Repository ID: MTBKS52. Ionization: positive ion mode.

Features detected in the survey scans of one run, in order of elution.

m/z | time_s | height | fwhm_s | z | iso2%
157.041 | 423 | 6.1e0 | 6 | - | -
100.510 | 424 | 1.7e1 | 16 | - | -
130.003 | 425 | 9.6e0 | 7 | - | -
126.962 | 426 | 5.1e0 | 5 | - | -
114.961 | 427 | 7.1e0 | 4 | - | -
157.056 | 427 | 5.8e0 | 5 | - | -
158.005 | 428 | 3.2e1 | 7 | - | -
111.518 | 428 | 1.6e1 | 4 | - | -
102.030 | 428 | 1.4e1 | 4 | - | -
185.983 | 429 | 5.1e0 | 4 | - | -
163.043 | 429 | 1.0e1 | 6 | - | -
286.877 | 430 | 5.1e0 | 5 | - | -
236.931 | 431 | 1.6e1 | 6 | - | -
153.984 | 431 | 1.5e1 | 3 | - | -
147.968 | 431 | 7.1e0 | 6 | - | -
154.998 | 432 | 2.7e1 | 5 | - | -
143.975 | 432 | 9.7e0 | 5 | - | -
110.020 | 432 | 4.9e1 | 23 | - | -
172.004 | 432 | 2.8e1 | 5 | - | -
199.982 | 432 | 1.2e1 | 4 | - | -
100.509 | 433 | 2.2e1 | 3 | - | -
182.997 | 433 | 1.9e1 | 6 | - | -
114.972 | 433 | 1.2e1 | 8 | - | -
598.331 | 433 | 6.1e0 | 4 | - | -
304.874 | 433 | 4.1e0 | 4 | - | -
110.017 | 434 | 3.8e1 | 9 | - | -
128.948 | 434 | 3.5e1 | 6 | - | -
112.518 | 435 | 1.3e1 | 3 | - | -
144.985 | 435 | 9.1e0 | 6 | - | -
113.017 | 435 | 1.1e1 | 3 | - | -
111.523 | 436 | 1.9e1 | 5 | - | -
245.180 | 436 | 3.0e0 | 4 | - | -
139.985 | 437 | 1.2e1 | 12 | - | -
199.990 | 438 | 1.7e1 | 6 | - | -
109.531 | 438 | 6.1e0 | 4 | - | -
153.992 | 438 | 4.1e0 | 6 | - | -
112.019 | 438 | 6.3e1 | 7 | - | -
102.011 | 438 | 1.3e1 | 4 | - | -
115.963 | 439 | 1.2e1 | 8 | - | -
130.003 | 439 | 9.6e0 | 4 | - | -
141.962 | 440 | 6.0e1 | 3 | - | -
169.982 | 440 | 2.1e1 | 3 | - | -
102.031 | 441 | 1.3e1 | 8 | - | -
111.981 | 441 | 1.3e1 | 4 | - | -
102.089 | 442 | 6.1e0 | 3 | - | -
140.991 | 442 | 1.4e1 | 5 | - | -
160.974 | 442 | 6.6e0 | 6 | - | -
114.970 | 444 | 1.2e1 | 5 | - | -
109.020 | 444 | 4.1e0 | 5 | - | -
102.513 | 444 | 7.7e0 | 8 | - | -
165.979 | 445 | 7.1e0 | 5 | - | -
127.038 | 445 | 7.1e0 | 6 | - | -
158.005 | 446 | 3.4e1 | 3 | - | -
139.026 | 446 | 1.4e1 | 6 | - | -
100.511 | 446 | 2.0e1 | 4 | - | -
111.978 | 447 | 1.4e1 | 12 | - | -
171.152 | 447 | 5.1e0 | 5 | - | -
241.881 | 447 | 2.4e1 | 7 | - | -
109.015 | 447 | 5.1e0 | 5 | - | -
112.512 | 448 | 1.2e1 | 6 | - | -
112.014 | 449 | 6.2e1 | 10 | - | -
129.046 | 449 | 1.0e1 | 3 | - | -
101.046 | 449 | 9.1e0 | 4 | - | -
110.019 | 450 | 5.4e1 | 40 | - | -
117.945 | 450 | 9.4e0 | 4 | - | -
102.011 | 450 | 1.2e1 | 6 | - | -
141.966 | 451 | 5.8e1 | 4 | - | -
145.937 | 451 | 1.4e1 | 4 | - | -
143.057 | 452 | 1.2e1 | 3 | - | -
115.967 | 453 | 1.2e1 | 5 | - | -
113.966 | 453 | 5.2e1 | 12 | - | -
158.009 | 453 | 2.8e1 | 3 | - | -
159.952 | 454 | 1.5e1 | 6 | - | -
125.962 | 454 | 5.7e0 | 5 | - | -
130.004 | 454 | 1.1e1 | 5 | - | -
137.972 | 455 | 5.8e0 | 5 | - | -
157.034 | 456 | 1.0e1 | 6 | - | -
141.958 | 457 | 5.9e1 | 10 | - | -
170.013 | 458 | 4.1e0 | 3 | - | -
114.971 | 459 | 1.2e1 | 4 | - | -
143.965 | 460 | 2.0e1 | 6 | - | -
126.955 | 460 | 7.2e0 | 5 | - | -
145.955 | 461 | 1.2e1 | 5 | - | -
141.000 | 461 | 1.2e1 | 6 | - | -
102.034 | 461 | 1.0e1 | 6 | - | -
111.521 | 462 | 2.3e1 | 4 | - | -
137.130 | 462 | 1.4e1 | 7 | - | -
119.089 | 462 | 8.1e0 | 5 | - | -
197.154 | 462 | 7.4e1 | 7 | - | -
114.966 | 462 | 1.3e1 | 5 | - | -
271.086 | 463 | 4.3e1 | 6 | - | -
145.939 | 464 | 1.8e1 | 6 | - | -
111.975 | 464 | 8.3e0 | 4 | - | -
130.026 | 465 | 7.7e0 | 5 | - | -
201.002 | 466 | 1.2e1 | 6 | - | -
128.956 | 466 | 5.6e1 | 5 | - | -
153.991 | 466 | 1.4e1 | 4 | - | -
113.965 | 467 | 4.5e1 | 18 | - | -
169.983 | 468 | 2.5e1 | 6 | - | -
115.961 | 468 | 8.8e0 | 5 | - | -
143.038 | 469 | 5.1e0 | 4 | - | -
100.508 | 470 | 2.3e1 | 16 | - | -
154.997 | 471 | 3.2e1 | 6 | - | -
144.985 | 471 | 1.2e1 | 4 | - | -
112.512 | 471 | 7.1e0 | 5 | - | -
140.988 | 472 | 1.1e1 | 5 | - | -
258.876 | 472 | 1.1e1 | 3 | - | -
139.026 | 473 | 1.5e1 | 6 | - | -
111.523 | 473 | 2.2e1 | 8 | - | -
102.035 | 473 | 7.1e0 | 4 | - | -
487.266 | 473 | 6.1e0 | 4 | - | -
188.960 | 473 | 5.1e0 | 8 | - | -
127.966 | 474 | 7.1e0 | 5 | - | -
184.984 | 475 | 4.6e1 | 6 | - | -
199.981 | 475 | 1.4e1 | 4 | - | -
513.300 | 476 | 6.1e0 | 6 | - | -
617.222 | 476 | 1.3e1 | 3 | - | -
111.975 | 476 | 1.3e1 | 3 | - | -
550.297 | 478 | 5.6e1 | 5 | - | -
141.958 | 478 | 5.4e1 | 5 | - | -
102.027 | 478 | 1.5e1 | 5 | - | -
113.017 | 479 | 1.2e1 | 3 | - | -
113.968 | 479 | 5.3e1 | 5 | - | -
101.070 | 479 | 6.0e0 | 3 | - | -
154.002 | 481 | 6.1e0 | 2 | - | -
110.022 | 482 | 4.1e1 | 3 | - | -
159.970 | 482 | 3.0e1 | 4 | - | -
112.960 | 482 | 1.2e1 | 8 | - | -
111.524 | 483 | 2.2e1 | 4 | - | -
114.969 | 483 | 7.1e0 | 6 | - | -
110.018 | 483 | 4.5e1 | 5 | - | -
100.509 | 484 | 2.6e1 | 11 | - | -
149.942 | 484 | 1.1e1 | 5 | - | -
158.000 | 485 | 3.3e1 | 9 | - | -
102.024 | 485 | 9.1e0 | 6 | - | -
176.972 | 485 | 8.1e0 | 3 | - | -
156.966 | 486 | 1.9e1 | 5 | - | -
101.082 | 486 | 7.9e0 | 3 | - | -
125.987 | 486 | 5.1e0 | 6 | - | -
143.955 | 486 | 1.8e1 | 4 | - | -
236.931 | 486 | 1.4e1 | 4 | - | -
142.988 | 487 | 8.1e0 | 3 | - | -
126.966 | 487 | 6.1e0 | 6 | - | -
186.004 | 487 | 5.1e0 | 6 | - | -
113.965 | 487 | 5.2e1 | 6 | - | -
110.019 | 489 | 5.0e1 | 8 | - | -
171.992 | 489 | 3.2e1 | 6 | - | -
112.016 | 490 | 8.1e1 | 38 | - | -
128.957 | 490 | 5.1e1 | 6 | - | -
159.966 | 490 | 3.1e1 | 7 | - | -
137.966 | 491 | 4.1e0 | 4 | - | -
184.987 | 492 | 3.0e1 | 8 | - | -
199.980 | 492 | 1.3e1 | 8 | - | -
141.005 | 492 | 1.2e1 | 4 | - | -
112.965 | 493 | 8.1e0 | 4 | - | -
101.071 | 493 | 1.1e1 | 4 | - | -
101.045 | 493 | 6.0e0 | 5 | - | -
113.966 | 494 | 5.4e1 | 5 | - | -
100.510 | 494 | 2.5e1 | 9 | - | -
139.029 | 495 | 1.1e1 | 4 | - | -
112.515 | 497 | 1.5e1 | 7 | - | -
126.960 | 497 | 5.1e0 | 4 | - | -
131.965 | 497 | 8.1e0 | 4 | - | -
282.886 | 497 | 8.1e0 | 3 | - | -
141.965 | 498 | 6.6e1 | 9 | - | -
115.966 | 498 | 1.0e1 | 7 | - | -
130.008 | 499 | 1.7e1 | 7 | - | -
250.173 | 500 | 2.2e1 | 6 | - | -
158.006 | 501 | 4.1e1 | 4 | - | -
102.032 | 501 | 9.7e0 | 3 | - | -
112.506 | 501 | 6.1e0 | 3 | - | -
159.963 | 501 | 3.1e1 | 5 | - | -
110.019 | 502 | 5.4e1 | 33 | - | -
129.030 | 502 | 4.1e0 | 5 | - | -
154.989 | 503 | 2.5e1 | 8 | - | -
111.979 | 503 | 1.4e1 | 4 | - | -
115.979 | 503 | 8.5e0 | 5 | - | -
238.949 | 503 | 6.1e0 | 2 | - | -
100.510 | 503 | 3.0e1 | 7 | - | -
547.258 | 503 | 1.1e1 | 4 | - | -
112.017 | 504 | 7.9e1 | 8 | - | -
182.981 | 504 | 3.0e1 | 7 | - | -
114.971 | 504 | 9.1e0 | 5 | - | -
149.947 | 504 | 1.2e1 | 5 | - | -
117.953 | 504 | 9.1e0 | 4 | - | -
678.260 | 505 | 6.1e0 | 3 | - | -
100.012 | 505 | 1.1e1 | 3 | - | -
145.938 | 506 | 1.8e1 | 7 | - | -
208.956 | 507 | 1.4e1 | 3 | - | -
201.031 | 507 | 9.1e0 | 3 | - | -
253.911 | 507 | 6.1e0 | 4 | - | -
139.985 | 507 | 1.8e1 | 4 | - | -
172.971 | 508 | 1.8e1 | 5 | - | -
148.963 | 508 | 8.6e0 | 5 | - | -
102.023 | 508 | 1.8e1 | 4 | - | -
113.018 | 508 | 1.5e1 | 5 | - | -
129.035 | 508 | 1.1e1 | 4 | - | -
165.990 | 508 | 9.1e0 | 5 | - | -
146.982 | 509 | 9.1e0 | 4 | - | -
141.962 | 509 | 6.3e1 | 6 | - | -
